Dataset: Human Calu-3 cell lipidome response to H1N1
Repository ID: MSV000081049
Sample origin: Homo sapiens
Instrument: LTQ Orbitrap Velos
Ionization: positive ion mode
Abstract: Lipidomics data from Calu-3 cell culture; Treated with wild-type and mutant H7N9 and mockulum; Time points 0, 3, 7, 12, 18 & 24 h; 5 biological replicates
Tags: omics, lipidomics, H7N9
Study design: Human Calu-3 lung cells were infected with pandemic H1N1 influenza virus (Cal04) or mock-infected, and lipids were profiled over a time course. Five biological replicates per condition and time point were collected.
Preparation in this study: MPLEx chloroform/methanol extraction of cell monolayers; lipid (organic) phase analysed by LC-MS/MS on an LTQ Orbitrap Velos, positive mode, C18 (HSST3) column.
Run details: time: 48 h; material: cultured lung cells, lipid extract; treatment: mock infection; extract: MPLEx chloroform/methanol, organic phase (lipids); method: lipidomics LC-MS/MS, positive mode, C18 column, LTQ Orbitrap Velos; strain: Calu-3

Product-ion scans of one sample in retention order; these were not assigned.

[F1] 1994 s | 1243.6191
	567.305 : 66
	621.442 : 689
	622.430 : 999
	623.485 : 866
	843.861 : 108
	899.464 : 72

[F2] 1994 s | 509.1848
	223.013 : 114
	279.105 : 76
	397.113 : 43
	453.123 : 999

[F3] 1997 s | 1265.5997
	643.359 : 593
	644.334 : 999
	645.333 : 574

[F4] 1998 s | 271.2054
	159.090 : 201
	160.061 : 44
	174.097 : 46
	213.108 : 52
	215.115 : 730
	241.246 : 36
	271.208 : 999

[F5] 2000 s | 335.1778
	204.991 : 59
	213.232 : 57
	215.076 : 45
	223.013 : 259
	243.112 : 500
	253.246 : 49
	271.150 : 532
	277.140 : 106
	279.091 : 999
	281.092 : 60

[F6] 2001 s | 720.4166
	100.112 : 999
	184.073 : 597
	621.309 : 58

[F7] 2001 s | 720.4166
	183.968 : 510
	241.192 : 242
	373.078 : 102
	453.133 : 177
	514.105 : 200
	515.170 : 734
	548.355 : 538
	572.242 : 306
	575.570 : 161
	579.313 : 184
	619.271 : 370
	621.552 : 999
	635.204 : 149
	646.599 : 180
	659.290 : 198
	660.366 : 495
	664.276 : 339
	701.678 : 362
	703.186 : 395
	706.571 : 164
	716.182 : 316

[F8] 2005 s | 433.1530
	215.137 : 81
	223.058 : 42
	244.951 : 149
	279.144 : 279
	321.021 : 301
	377.142 : 999

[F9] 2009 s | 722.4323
	184.070 : 33
	293.199 : 26
	305.295 : 31
	369.190 : 29
	403.261 : 63
	478.474 : 155
	479.301 : 28
	485.465 : 37
	496.385 : 232
	504.259 : 22
	505.372 : 32
	516.177 : 28
	518.275 : 49
	599.945 : 50
	608.943 : 42
	621.442 : 49
	623.644 : 37
	632.300 : 32
	645.447 : 69
	650.192 : 27
	651.377 : 23
	661.609 : 39
	662.414 : 43
	663.480 : 100
	687.616 : 38
	694.573 : 25
	704.573 : 100
	722.438 : 999

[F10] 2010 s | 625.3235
	147.117 : 121
	148.120 : 151
	149.123 : 62
	190.167 : 28
	224.055 : 18
	225.057 : 18
	241.053 : 19
	244.996 : 30
	246.001 : 43
	247.002 : 98
	248.006 : 36
	249.005 : 19
	297.116 : 23
	323.035 : 36
	324.036 : 31
	378.097 : 22
	379.097 : 61
	380.100 : 61
	381.101 : 37
	434.157 : 60
	435.159 : 278
	436.162 : 447
	437.165 : 297
	625.322 : 999

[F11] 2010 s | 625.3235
	211.268 : 148
	239.231 : 223
	243.198 : 119
	255.309 : 167
	267.303 : 59
	275.150 : 121
	279.118 : 60
	297.111 : 108
	323.098 : 62
	327.298 : 116
	337.231 : 134
	338.115 : 73
	341.314 : 334
	350.365 : 109
	373.226 : 216
	419.177 : 648
	421.284 : 115
	433.260 : 138
	435.393 : 160
	436.275 : 668
	437.372 : 423
	512.324 : 288
	513.210 : 152
	568.409 : 140
	569.385 : 999
	610.462 : 56
	613.357 : 106
	622.574 : 188

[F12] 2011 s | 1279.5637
	417.188 : 81
	584.878 : 89
	586.306 : 126
	587.392 : 128
	643.365 : 462
	659.387 : 176
	702.154 : 23
	782.727 : 64
	804.537 : 113
	874.892 : 115
	888.729 : 206
	931.683 : 40
	965.387 : 103
	969.153 : 221
	990.405 : 120
	1167.605 : 137
	1172.141 : 58
	1191.943 : 307
	1215.912 : 296
	1221.661 : 222
	1274.506 : 125
	1279.571 : 999

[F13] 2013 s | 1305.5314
	669.198 : 49
	683.230 : 149
	684.233 : 270
	685.230 : 999

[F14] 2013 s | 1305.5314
	683.287 : 248
	684.288 : 373
	685.253 : 999

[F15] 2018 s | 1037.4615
	417.250 : 413
	453.181 : 367
	602.359 : 364
	621.342 : 999
	657.529 : 362
	665.683 : 775
	670.339 : 427
	685.635 : 873
	718.215 : 625
	783.526 : 874
	851.877 : 443
	865.309 : 435
	875.547 : 406
	890.956 : 347
	896.379 : 501
	897.346 : 368
	933.474 : 456
	936.745 : 529
	949.823 : 875
	952.597 : 375
	953.227 : 553
	961.577 : 614
	976.647 : 816
	983.555 : 445
	992.715 : 365
	994.673 : 779
	1018.822 : 453
	1019.665 : 851

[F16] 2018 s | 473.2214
	117.010 : 41
	147.020 : 55
	165.031 : 44
	305.130 : 142
	361.093 : 44
	361.193 : 999
	417.158 : 146
	417.255 : 238
	473.221 : 156

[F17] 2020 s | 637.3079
	337.023 : 136
	393.086 : 230
	469.118 : 77
	525.179 : 535
	581.242 : 999
	637.306 : 105

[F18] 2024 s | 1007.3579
	315.056 : 41
	463.050 : 65
	479.080 : 839
	497.091 : 101
	895.232 : 999

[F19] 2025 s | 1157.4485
	481.079 : 67
	669.198 : 181
	683.231 : 84
	684.234 : 202
	685.230 : 999

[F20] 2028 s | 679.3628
	184.145 : 311
	330.337 : 67
	348.271 : 108
	369.382 : 266
	407.364 : 233
	421.901 : 92
	559.058 : 334
	579.128 : 157
	592.062 : 94
	594.471 : 134
	599.308 : 155
	619.688 : 310
	621.321 : 97
	651.111 : 116
	661.721 : 650
	662.651 : 999
	665.359 : 88

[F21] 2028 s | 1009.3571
	465.048 : 72
	479.080 : 113
	480.084 : 117
	481.079 : 857
	499.090 : 96
	896.232 : 61
	897.231 : 999

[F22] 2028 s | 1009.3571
	896.336 : 52
	897.290 : 205
	952.419 : 300
	953.327 : 999

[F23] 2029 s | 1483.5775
	604.888 : 230
	770.039 : 516
	862.411 : 154
	863.619 : 723
	880.443 : 681
	927.644 : 173
	1030.276 : 133
	1052.062 : 337
	1143.867 : 219
	1232.585 : 695
	1260.797 : 701
	1276.827 : 737
	1327.301 : 439
	1342.321 : 676
	1372.785 : 423
	1409.362 : 408
	1422.147 : 545
	1439.226 : 769
	1440.368 : 419
	1446.830 : 370
	1455.172 : 752
	1458.426 : 340
	1466.060 : 784
	1474.107 : 999

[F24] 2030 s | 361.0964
	165.059 : 74
	210.992 : 41
	279.113 : 47
	305.043 : 999
	306.189 : 47

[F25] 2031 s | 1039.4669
	350.924 : 477
	465.512 : 230
	559.476 : 259
	654.719 : 310
	712.262 : 224
	745.540 : 128
	771.109 : 225
	775.608 : 355
	813.239 : 130
	853.965 : 455
	856.951 : 380
	877.724 : 415
	927.403 : 317
	941.402 : 310
	950.584 : 274
	963.020 : 866
	968.443 : 985
	981.647 : 713
	987.348 : 310
	989.890 : 712
	990.759 : 234
	995.926 : 388
	1012.339 : 696
	1020.715 : 573
	1021.643 : 999
	1026.177 : 325
	1028.123 : 483
	1030.451 : 799

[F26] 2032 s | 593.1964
	285.006 : 124
	373.110 : 71
	479.080 : 188
	537.133 : 999

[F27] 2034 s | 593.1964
	537.156 : 999
	538.293 : 63
	575.484 : 55

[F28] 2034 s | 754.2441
	146.982 : 105
	184.073 : 999
	571.467 : 76
	613.112 : 59
	655.494 : 111
	656.490 : 48
	671.168 : 202

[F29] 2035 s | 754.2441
	184.062 : 225
	335.359 : 176
	339.360 : 87
	391.437 : 79
	392.477 : 71
	497.432 : 80
	567.635 : 120
	568.525 : 72
	592.521 : 116
	599.624 : 122
	612.554 : 130
	655.570 : 787
	659.062 : 87
	661.606 : 200
	679.624 : 178
	693.658 : 142
	694.704 : 81
	695.611 : 778
	696.318 : 117
	697.941 : 999
	708.587 : 125
	710.571 : 82
	717.266 : 220
	727.386 : 221
	735.610 : 675
	736.477 : 404
	737.924 : 135
	745.394 : 73

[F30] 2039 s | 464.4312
	106.072 : 90
	125.000 : 872
	166.995 : 119
	170.884 : 121
	171.137 : 999
	184.073 : 876
	247.278 : 102
	270.780 : 98
	293.913 : 111
	300.028 : 311
	301.023 : 839
	317.016 : 125
	335.027 : 162
	348.940 : 109
	455.485 : 110

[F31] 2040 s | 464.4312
	151.024 : 74
	171.109 : 197
	173.090 : 80
	184.101 : 156
	196.112 : 90
	242.218 : 68
	251.178 : 96
	253.179 : 61
	376.301 : 98
	386.277 : 98
	393.459 : 110
	398.473 : 69
	404.152 : 177
	405.354 : 110
	406.332 : 132
	408.184 : 115
	408.948 : 59
	416.810 : 75
	419.158 : 496
	420.304 : 114
	422.715 : 67
	429.283 : 97
	433.840 : 85
	446.292 : 999
	447.294 : 855
	448.190 : 98
	449.737 : 98
	455.789 : 208

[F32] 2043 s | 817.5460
	105.114 : 53
	120.966 : 126
	135.176 : 44
	139.056 : 63
	163.111 : 151
	177.834 : 49
	184.073 : 999
	185.076 : 82
	186.080 : 51
	210.032 : 51
	216.027 : 47
	219.174 : 753
	268.181 : 44
	275.839 : 48
	283.018 : 62
	285.958 : 52
	292.889 : 45
	339.285 : 79
	369.262 : 49
	381.239 : 119
	475.030 : 51
	527.882 : 47
	570.745 : 62

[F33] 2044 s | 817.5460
	184.133 : 65
	219.084 : 139
	457.280 : 64
	459.470 : 171
	479.193 : 308
	481.263 : 65
	507.321 : 131
	576.346 : 459
	632.341 : 999
	633.068 : 73
	688.489 : 201
	758.659 : 166
	799.714 : 161
	817.543 : 611

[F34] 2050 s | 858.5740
	184.068 : 999
	295.244 : 110
	490.413 : 129
	495.340 : 86
	501.149 : 153
	504.238 : 107
	545.381 : 84
	575.316 : 106
	589.608 : 106
	594.348 : 83
	634.605 : 113
	659.435 : 89
	673.815 : 287
	700.444 : 109
	738.957 : 90
	760.666 : 108
	769.914 : 136
	771.672 : 430
	776.193 : 131
	787.138 : 129
	794.627 : 111
	798.658 : 200
	799.850 : 160
	814.541 : 100
	822.768 : 197
	836.791 : 96
	840.620 : 589
	841.687 : 322

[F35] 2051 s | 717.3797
	163.112 : 125
	177.092 : 74
	179.105 : 68
	184.073 : 606
	185.076 : 42
	217.159 : 143
	219.174 : 999
	220.095 : 49

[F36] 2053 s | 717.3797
	184.081 : 309
	217.185 : 420
	219.245 : 258
	323.230 : 88
	326.208 : 72
	405.342 : 89
	426.209 : 81
	433.277 : 126
	482.205 : 793
	484.402 : 204
	502.478 : 102
	503.391 : 132
	528.349 : 89
	593.632 : 93
	619.533 : 89
	632.075 : 125
	644.442 : 266
	657.064 : 181
	657.959 : 130
	661.135 : 166
	673.262 : 191
	690.353 : 89
	694.500 : 85
	696.172 : 98
	698.746 : 332
	699.598 : 999
	700.482 : 269
	702.627 : 93

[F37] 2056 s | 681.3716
	184.168 : 291
	311.327 : 212
	361.220 : 427
	381.289 : 263
	401.398 : 251
	421.028 : 333
	439.481 : 393
	452.377 : 278
	469.558 : 461
	498.527 : 285
	517.954 : 579
	535.407 : 235
	536.694 : 319
	541.007 : 291
	563.219 : 285
	581.371 : 316
	583.593 : 314
	596.841 : 321
	618.097 : 341
	621.492 : 617
	622.365 : 593
	625.255 : 507
	639.080 : 333
	646.533 : 336
	656.129 : 455
	658.137 : 223
	662.677 : 859
	663.537 : 999

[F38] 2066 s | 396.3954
	109.101 : 47
	159.080 : 131
	175.015 : 54
	223.051 : 999
	241.062 : 382

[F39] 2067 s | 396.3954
	107.060 : 189
	223.071 : 867
	226.992 : 112
	232.054 : 131
	243.240 : 117
	244.149 : 260
	262.192 : 181
	273.220 : 214
	287.043 : 163
	295.256 : 158
	298.223 : 190
	308.133 : 284
	311.123 : 105
	316.182 : 207
	319.112 : 105
	324.258 : 101
	336.129 : 341
	337.239 : 196
	338.171 : 120
	350.285 : 120
	352.195 : 252
	353.295 : 116
	354.244 : 186
	361.254 : 162
	367.167 : 139
	378.366 : 999
	379.208 : 551
	387.232 : 328

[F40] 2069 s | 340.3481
	305.289 : 433
	322.389 : 67
	323.314 : 999

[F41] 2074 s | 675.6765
	183.976 : 206
	185.073 : 172
	280.153 : 174
	283.296 : 124
	357.194 : 161
	363.193 : 256
	402.199 : 173
	422.337 : 167
	425.340 : 279
	460.176 : 132
	463.127 : 144
	493.339 : 131
	524.212 : 542
	530.140 : 186
	574.355 : 121
	588.353 : 254
	590.089 : 351
	612.480 : 224
	616.664 : 346
	617.478 : 378
	619.172 : 602
	620.167 : 166
	631.140 : 306
	633.364 : 141
	656.104 : 141
	657.742 : 999
	658.649 : 445
	666.015 : 188

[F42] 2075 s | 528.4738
	280.294 : 27
	283.335 : 53
	322.216 : 27
	353.176 : 29
	355.353 : 22
	379.289 : 45
	382.731 : 28
	399.262 : 42
	404.173 : 25
	411.703 : 50
	418.439 : 28
	423.373 : 36
	427.189 : 32
	440.687 : 42
	443.015 : 104
	444.019 : 21
	460.363 : 24
	466.441 : 28
	468.317 : 103
	469.062 : 40
	470.352 : 133
	486.476 : 29
	493.430 : 89
	510.307 : 326
	511.334 : 310
	512.335 : 48
	519.729 : 137
	528.475 : 999

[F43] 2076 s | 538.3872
	95.086 : 47
	104.107 : 954
	109.101 : 59
	149.045 : 316
	151.042 : 74
	167.056 : 61
	184.073 : 301
	218.865 : 132
	281.051 : 155
	282.051 : 68
	283.048 : 185
	299.061 : 188
	300.062 : 60
	301.058 : 222
	322.915 : 52
	345.974 : 42
	346.972 : 93
	360.837 : 48
	366.373 : 120
	397.367 : 999
	417.034 : 78
	419.852 : 137

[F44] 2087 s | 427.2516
	111.066 : 53
	128.969 : 132
	178.928 : 344
	247.010 : 541
	261.012 : 707
	269.132 : 999
	287.161 : 244
	329.080 : 677
	343.166 : 41
	409.272 : 82

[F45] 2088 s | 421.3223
	127.112 : 138
	128.114 : 198
	141.172 : 88
	262.196 : 175
	263.132 : 65
	273.252 : 64
	275.132 : 310
	276.229 : 500
	277.170 : 662
	280.142 : 89
	290.147 : 102
	291.173 : 91
	294.284 : 144
	295.158 : 309
	305.251 : 72
	321.281 : 75
	323.176 : 89
	333.177 : 92
	334.260 : 70
	339.107 : 60
	355.407 : 60
	361.216 : 238
	363.215 : 91
	365.350 : 152
	377.196 : 146
	385.214 : 96
	403.319 : 999
	404.277 : 171

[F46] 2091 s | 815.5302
	124.937 : 61
	176.991 : 40
	184.073 : 999
	459.187 : 150
	461.204 : 95
	463.219 : 116
	477.197 : 82
	481.228 : 58

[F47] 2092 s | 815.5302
	184.098 : 343
	435.311 : 80
	459.211 : 999
	460.170 : 95
	461.263 : 599
	462.126 : 80
	463.310 : 812
	477.193 : 134
	487.234 : 178
	503.251 : 84
	601.349 : 58
	610.476 : 119
	630.816 : 136
	638.564 : 74
	651.882 : 63
	683.650 : 64
	691.783 : 71
	695.674 : 77
	728.558 : 83
	730.066 : 89
	741.442 : 140
	755.572 : 110
	756.410 : 315
	771.444 : 117
	783.694 : 75
	785.684 : 87
	797.605 : 584
	805.969 : 169

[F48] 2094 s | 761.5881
	184.000 : 999
	185.035 : 198
	505.245 : 46
	506.170 : 43
	523.438 : 56
	576.830 : 54
	607.737 : 47
	616.523 : 156
	663.595 : 46
	743.564 : 238
	744.547 : 56

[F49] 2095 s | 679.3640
	184.037 : 150
	307.312 : 52
	373.352 : 71
	388.022 : 113
	392.195 : 51
	447.875 : 45
	483.494 : 65
	504.360 : 51
	505.502 : 41
	546.696 : 49
	567.013 : 57
	590.911 : 53
	594.072 : 92
	619.465 : 80
	623.335 : 53
	634.566 : 93
	649.833 : 58
	652.513 : 72
	660.536 : 213
	661.511 : 999
	662.510 : 583

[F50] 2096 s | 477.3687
	291.319 : 71
	323.152 : 56
	325.239 : 69
	328.868 : 56
	330.882 : 68
	333.183 : 131
	339.859 : 90
	361.284 : 101
	374.930 : 67
	379.187 : 65
	385.655 : 59
	389.363 : 58
	395.240 : 65
	397.313 : 76
	417.399 : 128
	419.213 : 207
	426.450 : 61
	431.339 : 211
	434.381 : 262
	435.124 : 101
	441.480 : 147
	445.836 : 95
	446.858 : 52
	459.315 : 999
	460.276 : 540
	461.233 : 130
	467.705 : 198
	468.401 : 82

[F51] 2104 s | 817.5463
	120.966 : 228
	141.183 : 55
	163.042 : 63
	171.815 : 60
	179.103 : 66
	184.073 : 999
	185.076 : 153
	195.001 : 96
	258.163 : 65
	283.019 : 148
	302.051 : 63
	313.273 : 388
	385.272 : 170
	407.254 : 175
	408.302 : 67
	413.145 : 65
	433.231 : 117
	451.704 : 72
	459.245 : 82
	479.215 : 101
	505.232 : 205
	540.879 : 60
	668.605 : 65
	780.671 : 69
